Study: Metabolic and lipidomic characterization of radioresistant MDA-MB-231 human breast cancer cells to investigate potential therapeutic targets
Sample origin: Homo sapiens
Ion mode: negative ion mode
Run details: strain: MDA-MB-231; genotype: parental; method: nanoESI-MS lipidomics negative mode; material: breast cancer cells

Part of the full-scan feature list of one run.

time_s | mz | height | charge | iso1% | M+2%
75 | 533.5 | 2.4e3 | - | - | -
75 | 623.6 | 2.3e3 | - | - | -
75 | 863.8 | 6.0e3 | 1 | 55 | -
75 | 578.2 | 5.1e3 | - | - | -
75 | 789.7 | 4.4e3 | - | - | -
75 | 607.5 | 3.1e3 | - | - | -
75 | 614.4 | 3.1e3 | - | - | -
75 | 831.4 | 2.6e3 | - | - | -
75 | 600.5 | 2.2e3 | 1 | 52 | -
75 | 844.5 | 2.2e3 | - | - | -
75 | 551.3 | 3.4e3 | - | - | -
75 | 774.5 | 2.7e3 | - | - | -
75 | 693.5 | 2.6e3 | - | - | -
75 | 568.8 | 2.5e3 | - | - | -
75 | 508.5 | 3.3e3 | - | - | -
75 | 1067.7 | 3.1e3 | - | - | -
75 | 766.5 | 2.6e3 | - | - | -
75 | 889.1 | 2.2e3 | - | - | -
75 | 595.2 | 5.2e3 | - | - | -
75 | 567.2 | 4.3e3 | - | - | -
75 | 889.6 | 3.4e3 | - | - | -
75 | 633.2 | 2.8e3 | - | - | -
75 | 1066.2 | 2.7e3 | - | - | -
75 | 886.2 | 2.6e3 | - | - | -
75 | 820.4 | 2.4e3 | 1 | 56 | -
75 | 634.9 | 2.3e3 | - | - | -
75 | 556.2 | 2.3e3 | - | - | -
75 | 608.4 | 6.0e3 | - | - | -
75 | 862.7 | 2.7e3 | - | - | -
75 | 597.6 | 2.5e3 | - | - | -
75 | 886.6 | 6.1e3 | - | - | -
75 | 592.6 | 3.3e3 | - | - | -
75 | 591.2 | 3.3e3 | - | - | -
75 | 581.1 | 3.0e3 | - | - | -
75 | 749.5 | 2.8e3 | - | - | -
75 | 549.1 | 2.8e3 | - | - | -
75 | 1039.7 | 2.5e3 | - | - | -
76 | 787.2 | 6.1e3 | - | - | -
76 | 789.4 | 5.5e3 | - | - | -
76 | 599.9 | 2.7e3 | - | - | -
76 | 598.3 | 2.7e3 | - | - | -
76 | 818.9 | 2.2e3 | - | - | -
76 | 631.4 | 2.2e3 | - | - | -
76 | 610.7 | 6.0e3 | - | - | -
76 | 557.1 | 4.9e3 | - | - | -
76 | 616.4 | 3.8e3 | 1 | 45 | -
76 | 640.1 | 3.7e3 | - | - | -
76 | 578.4 | 3.6e3 | - | - | -
76 | 633.0 | 3.2e3 | - | - | -
76 | 591.8 | 3.1e3 | - | - | -
76 | 775.8 | 2.5e3 | - | - | -
76 | 777.5 | 2.3e3 | 1 | 80 | -
76 | 861.6 | 4.1e3 | 1 | 69 | -
76 | 804.4 | 2.5e3 | - | - | -
76 | 621.1 | 2.4e3 | - | - | -
76 | 538.1 | 5.9e3 | - | - | -
76 | 560.1 | 5.0e3 | - | - | -
76 | 614.2 | 3.8e3 | - | - | -
76 | 628.2 | 2.4e3 | - | - | -
76 | 611.6 | 4.0e3 | - | - | -
76 | 630.9 | 3.3e3 | - | - | -
76 | 783.4 | 2.8e3 | - | - | -
76 | 744.6 | 2.4e3 | - | - | -
76 | 648.2 | 2.3e3 | - | - | -
76 | 560.2 | 5.6e3 | - | - | -
76 | 607.0 | 4.9e3 | - | - | -
76 | 612.3 | 4.7e3 | - | - | -
76 | 534.1 | 3.0e3 | - | - | -
76 | 838.6 | 2.2e3 | - | - | -
76 | 808.1 | 5.6e3 | - | - | -
76 | 807.0 | 3.2e3 | - | - | -
76 | 750.6 | 3.2e3 | - | - | -
76 | 748.3 | 2.7e3 | - | - | -
76 | 508.1 | 2.6e3 | - | - | -
76 | 890.7 | 2.5e3 | - | - | -
76 | 1043.8 | 2.2e3 | - | - | -
76 | 534.3 | 3.9e3 | - | - | -
76 | 773.6 | 3.3e3 | - | - | -
76 | 1040.5 | 3.3e3 | - | - | -
76 | 581.7 | 3.0e3 | - | - | -
76 | 775.6 | 2.9e3 | - | - | -
76 | 511.6 | 2.8e3 | - | - | -
76 | 861.4 | 2.7e3 | - | - | -
77 | 616.0 | 4.7e3 | - | - | -
77 | 589.1 | 3.7e3 | - | - | -
77 | 590.3 | 3.4e3 | - | - | -
77 | 1064.9 | 2.8e3 | - | - | -
77 | 1063.6 | 2.4e3 | - | - | -
77 | 789.8 | 3.9e3 | - | - | -
77 | 716.6 | 2.4e3 | - | - | -
77 | 783.3 | 2.3e3 | - | - | -
77 | 558.3 | 5.4e3 | - | - | -
77 | 588.8 | 3.9e3 | - | - | -
77 | 761.8 | 3.9e3 | - | - | -
77 | 589.5 | 3.5e3 | - | - | -
77 | 1066.9 | 2.8e3 | - | - | -
77 | 859.6 | 2.4e3 | - | - | -
77 | 718.6 | 4.3e3 | - | - | -
77 | 568.1 | 5.0e3 | - | - | -
77 | 759.5 | 4.9e3 | - | - | -
